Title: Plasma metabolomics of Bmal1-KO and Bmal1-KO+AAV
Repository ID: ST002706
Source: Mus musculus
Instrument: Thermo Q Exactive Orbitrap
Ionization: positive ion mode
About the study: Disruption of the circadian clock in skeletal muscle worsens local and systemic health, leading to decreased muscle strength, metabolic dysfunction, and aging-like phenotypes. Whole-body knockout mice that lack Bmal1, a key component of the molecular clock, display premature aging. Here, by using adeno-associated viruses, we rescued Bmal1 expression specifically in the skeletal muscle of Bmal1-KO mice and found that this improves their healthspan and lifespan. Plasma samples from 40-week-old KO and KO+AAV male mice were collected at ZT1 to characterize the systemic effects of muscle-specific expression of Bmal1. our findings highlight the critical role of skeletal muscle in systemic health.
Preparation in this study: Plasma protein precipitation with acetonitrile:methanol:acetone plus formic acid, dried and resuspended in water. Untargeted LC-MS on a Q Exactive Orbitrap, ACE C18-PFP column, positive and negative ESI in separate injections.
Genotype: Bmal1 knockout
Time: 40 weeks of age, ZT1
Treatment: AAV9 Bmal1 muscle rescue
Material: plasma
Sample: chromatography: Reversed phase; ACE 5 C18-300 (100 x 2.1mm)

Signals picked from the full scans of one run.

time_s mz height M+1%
4 405.750 1.1e6 -
4 479.712 1.1e6 -
4 142.991 1.1e6 -
4 77.501 1.1e6 -
4 228.195 1.0e6 -
4 758.568 3.2e6 48
4 111.519 1.9e6 -
4 124.087 1.9e6 -
4 83.061 1.9e6 -
4 102.034 2.7e6 -
4 94.045 1.2e6 -
4 90.526 2.4e6 -
5 130.966 6.8e6 1
5 171.992 6.0e6 4
5 199.987 1.9e6 4
5 158.961 8.0e6 2
5 148.977 2.5e6 1
6 118.086 1.8e6 -
38 79.018 1.7e7 -
38 105.003 9.5e6 12
38 88.023 5.6e6 -
38 70.013 5.2e6 -
38 132.998 2.6e6 -
38 83.038 1.1e6 -
38 110.009 4.3e7 -
38 151.035 1.2e7 12
38 82.538 9.6e6 1
38 99.531 5.4e6 -
38 128.019 6.5e7 12
38 125.986 2.1e7 3
38 86.993 5.9e6 -
38 143.996 5.8e6 4
38 102.970 4.0e6 -
38 146.029 2.9e6 -
38 218.983 1.5e6 -
38 114.988 1.4e6 15
39 81.521 2.6e6 -
39 83.536 1.4e6 -
39 82.014 1.0e6 3
39 90.526 2.3e7 -
39 84.960 8.7e6 -
39 112.006 6.2e6 3
39 111.009 5.0e6 -
39 156.014 2.7e6 14
39 91.028 1.6e6 -
39 216.950 1.6e6 -
40 140.068 1.6e6 6
40 156.042 1.3e6 -
40 220.934 2.1e6 3
40 204.956 1.8e6 13
40 152.947 1.2e6 -
41 288.920 2.9e6 5
41 272.943 2.3e6 16
41 424.894 1.3e6 13
41 356.907 1.1e6 9
42 90.977 2.5e7 1
42 854.810 1.0e6 16
42 446.886 6.3e6 7
42 498.900 3.1e6 8
42 514.874 3.0e6 9
42 582.861 2.4e6 10
42 566.887 2.3e6 10
42 718.835 1.9e6 14
42 650.848 1.8e6 12
42 634.874 1.8e6 10
42 702.861 1.6e6 12
42 530.847 1.5e6 9
42 786.823 1.4e6 14
42 598.834 1.3e6 10
42 770.849 1.1e6 14
42 734.809 1.1e6 20
42 226.951 5.4e7 3
42 242.925 3.8e7 3
42 158.964 1.9e7 2
42 122.924 1.5e7 1
42 258.898 1.3e7 3
42 362.925 7.5e6 6
42 106.951 7.1e6 1
42 378.899 7.1e6 6
42 174.937 6.9e6 2
42 430.912 6.8e6 6
42 310.912 4.7e6 5
42 294.938 3.9e6 5
42 394.873 3.5e6 6
42 462.860 3.3e6 8
42 190.911 3.0e6 2
42 274.872 2.6e6 4
42 326.885 2.0e6 -
43 436.857 2.0e6 -
43 420.884 1.9e6 -
43 504.845 1.1e6 -
43 488.871 1.1e6 -
43 452.831 1.1e6 -
43 368.870 2.7e6 -
43 352.896 2.4e6 5
43 266.841 1.6e6 -
43 300.883 1.3e6 -
43 384.844 1.2e6 -
43 284.909 1.1e6 -
43 370.867 1.1e6 -
43 232.896 1.9e7 2
43 216.922 1.8e7 2
43 248.870 9.0e6 2
43 264.842 2.9e6 -
43 426.829 1.5e6 -
43 358.841 1.5e6 -
43 410.854 1.3e6 -
43 428.826 1.1e6 -
43 342.868 1.1e6 -
43 360.838 1.0e6 -
43 290.854 1.5e6 -
43 418.797 1.2e6 -
43 416.800 1.2e6 -
43 148.935 1.2e6 -
43 292.851 1.0e6 -
43 206.893 4.5e6 -
43 208.890 3.1e6 -
43 348.813 1.1e6 -
44 222.867 7.4e6 1
44 408.768 1.2e6 -
44 350.810 1.1e6 -
44 80.948 1.1e7 -
44 82.945 4.0e6 -
44 282.823 1.9e6 -
44 424.742 1.3e6 -
44 226.861 1.2e6 -
44 366.784 1.0e6 -
44 96.922 1.6e7 -
44 98.919 6.1e6 -
44 240.838 4.4e6 -
44 280.826 1.9e6 -
44 296.799 1.4e6 -
44 242.836 1.1e6 -
44 414.713 1.1e6 -
44 340.781 1.0e6 -
44 356.755 1.0e6 -
44 216.014 5.7e6 6
44 238.841 5.6e6 -
44 116.891 3.6e6 -
44 254.814 3.4e6 -
44 200.040 3.3e6 7
44 256.811 2.8e6 -
44 231.988 1.7e6 -
44 298.797 1.5e6 -
44 112.896 5.0e7 -
44 114.893 3.0e7 -
44 235.056 2.3e6 -
44 246.783 1.2e6 -
44 244.786 1.0e6 -
45 197.100 2.1e6 -
45 213.074 1.6e6 -
45 302.745 1.2e6 -
45 306.739 1.0e6 -
45 170.854 3.8e6 -
45 288.768 3.2e6 -
45 272.794 3.2e6 -
45 172.851 2.8e6 -
45 270.797 2.3e6 -
45 286.771 2.3e6 -
45 138.906 2.1e6 -
45 290.765 1.7e6 -
45 274.791 1.7e6 -
45 304.742 1.7e6 -
45 140.903 1.7e6 -
45 404.684 1.5e6 -
45 230.809 1.4e6 -
45 254.824 1.4e6 -
45 406.682 1.2e6 -
45 388.710 1.2e6 -
45 330.752 1.2e6 -
45 420.659 1.1e6 -
45 156.076 6.4e7 6
45 175.119 2.5e7 6
45 178.058 1.3e7 6
45 147.112 1.2e7 6
45 194.032 1.1e7 7
45 161.128 8.8e6 7
45 116.071 3.7e6 -
45 126.102 3.7e6 6
45 110.071 3.4e6 -
45 212.838 2.8e6 -
45 214.836 2.6e6 -
45 196.865 1.9e6 -
45 201.933 1.8e6 -
45 198.862 1.8e6 -
45 256.820 1.7e6 -
45 242.112 1.5e6 -
45 156.877 1.5e6 -
45 228.812 1.5e6 -
45 184.108 1.0e6 -
46 219.026 1.5e8 7
46 189.159 6.5e6 -
46 169.985 4.9e6 -
46 154.880 2.3e6 -
46 185.959 5.6e6 -
46 276.984 2.5e6 -
46 318.969 2.3e6 9
46 163.977 1.7e6 -
46 334.943 1.4e6 -
46 243.918 1.2e6 -
46 261.010 8.2e6 8
46 191.040 4.3e6 6
46 207.013 2.9e6 -
46 148.003 8.6e6 3
46 350.048 1.5e6 -
46 328.066 1.1e6 -
46 383.115 7.5e7 14
46 126.022 1.8e7 2
46 208.048 2.4e6 -
46 203.052 5.5e8 7
46 147.076 9.1e7 6
46 130.050 3.4e7 5
46 90.055 3.0e7 -
46 192.074 7.3e6 -
46 270.118 5.5e6 12
46 98.032 1.6e6 -
46 84.045 1.4e6 -
47 169.058 7.5e7 5
47 185.032 2.8e7 5
47 151.047 7.1e6 6
47 152.031 6.4e6 6
47 134.045 5.8e6 4
47 132.065 4.6e6 6
47 102.055 1.6e6 -
47 88.040 1.5e6 -
47 167.021 1.4e6 -
47 170.092 3.4e7 7
47 145.049 2.5e7 8
47 120.065 1.5e7 5
47 163.060 6.6e6 8
47 144.065 3.3e6 -
47 198.097 1.3e6 -
47 99.044 1.3e6 -
47 124.087 1.2e6 -
47 97.029 2.6e7 -
47 85.029 2.6e7 5
47 127.039 2.3e7 7
47 325.112 1.7e7 14
47 109.028 3.8e6 6
47 103.039 1.0e6 -
47 205.067 1.7e6 12
48 223.092 9.5e6 7
48 241.102 5.7e6 6
48 391.101 2.4e6 14
48 131.081 1.7e6 -
48 407.074 1.1e6 15
48 361.121 1.8e6 12
48 258.109 8.4e6 10
48 181.058 7.3e6 7
48 263.084 3.7e6 7
48 197.032 1.9e6 -
48 212.839 1.7e6 -
48 299.171 1.5e6 15
48 154.880 1.5e6 -
48 272.793 1.1e6 -
48 198.862 1.0e6 -
48 196.864 1.0e6 -
49 280.091 6.1e7 9
49 121.072 4.4e7 2
49 296.065 2.6e7 9
49 112.896 7.4e6 -
49 114.893 4.1e6 -
49 148.060 2.8e6 7
49 80.948 2.8e6 -
49 170.854 1.9e6 -
49 214.836 1.7e6 -
49 172.851 1.4e6 -
49 245.074 1.3e6 -
49 227.063 6.2e6 7
49 338.050 1.4e6 12
49 122.027 1.9e6 3
49 243.037 2.1e6 8
49 83.022 2.4e7 1
49 198.085 2.3e7 6
49 225.034 2.1e6 6
49 120.102 1.3e6 14
49 188.035 1.2e6 -
49 104.071 4.4e6 5
49 265.019 1.3e6 -
49 98.996 1.1e6 -
50 214.058 1.7e7 6
50 159.076 1.2e7 6
50 249.045 1.6e6 9
50 220.066 2.7e6 6
50 236.040 2.7e6 6
50 118.061 1.7e6 -
50 176.103 2.0e7 7
50 166.053 1.9e6 6
50 156.042 2.9e7 5
50 140.068 2.1e7 5
51 115.037 1.5e7 4
51 205.081 9.3e6 7
51 257.146 2.3e7 10
51 235.165 1.1e7 11
51 273.120 5.4e6 10
52 173.092 4.1e7 8
52 195.074 6.7e6 8
52 145.097 4.1e6 7
52 211.047 1.9e6 9
52 217.055 1.4e6 7
52 233.029 1.2e6 8
52 181.033 2.1e7 4
52 197.007 3.4e6 4
52 218.989 3.3e6 4
52 276.947 1.5e6 2
52 260.973 1.2e6 -
52 118.086 2.1e8 5
52 159.051 7.7e6 5
52 203.015 6.7e6 4
52 161.092 5.3e6 6
52 116.046 1.8e6 4
52 238.991 1.2e6 -
53 221.185 3.3e7 11
53 285.068 1.2e6 -
53 104.107 9.9e7 6
53 187.057 4.3e7 7
53 203.032 4.1e6 7
53 263.086 3.1e6 11
54 129.054 2.6e6 6
54 367.120 1.3e6 13
54 243.183 1.7e6 11
55 116.071 2.6e8 6
55 70.066 4.1e6 5
55 138.052 3.6e6 5
55 154.026 1.1e6 5
56 129.066 2.4e6 5
57 277.019 2.2e6 9
57 170.032 2.1e6 5
57 261.045 2.5e6 11
57 239.063 3.8e7 8
57 219.097 7.0e6 8
57 249.155 5.5e6 10
57 477.119 2.0e6 18
57 255.037 2.2e7 8
57 455.137 1.0e7 20
57 154.058 3.0e6 3
57 471.111 1.9e6 20
58 263.145 7.5e6 10
58 162.076 3.7e6 8
58 141.066 1.2e6 -
58 135.095 1.8e7 5
58 433.155 1.5e7 19
58 90.055 6.0e6 4
58 171.076 2.5e6 8
58 137.071 1.0e6 -
58 132.076 4.1e8 4
58 217.081 4.0e8 9
58 133.074 4.1e6 3
58 207.145 3.8e6 7
58 199.071 2.3e6 -
58 143.081 1.9e6 -
58 151.144 2.8e6 7
58 159.076 1.8e6 -
59 189.086 2.9e7 8
59 76.076 3.9e6 3
59 193.154 2.8e6 10
59 228.097 2.0e6 11
59 102.055 1.6e6 -
59 276.118 1.3e6 15
59 533.129 1.1e6 -
59 191.102 2.4e6 -
59 286.103 1.7e6 -
60 114.066 3.1e7 6
60 227.125 1.9e6 -
60 315.079 4.1e7 11
60 331.053 1.2e7 12
60 236.096 1.7e6 -
60 317.054 1.4e6 14
60 293.097 5.0e8 11
60 138.055 2.2e7 9
60 213.123 1.1e6 -
60 235.092 2.1e7 -
60 160.060 7.9e6 -
60 247.092 2.8e6 -
61 162.112 1.8e8 8
61 143.031 1.2e6 -
61 296.105 1.1e6 -
62 173.092 8.5e6 7
62 145.097 1.1e6 -
62 157.060 4.2e6 7
62 127.050 1.3e6 5
63 249.107 5.8e6 10
63 177.086 5.1e6 7
63 187.071 1.8e6 10
64 196.060 1.4e6 10
64 175.107 3.3e7 7
65 203.150 5.7e6 8
67 187.107 1.7e6 8
67 148.096 1.1e6 6
67 144.102 3.7e7 8
67 287.196 2.8e6 16
69 157.010 2.9e6 5
69 418.155 2.2e6 18
69 184.021 2.2e6 5
69 134.045 1.8e6 4
69 162.039 1.6e6 8
69 215.066 1.2e6 9
69 144.029 1.0e6 5
70 198.087 4.4e6 8
71 242.113 6.8e6 11
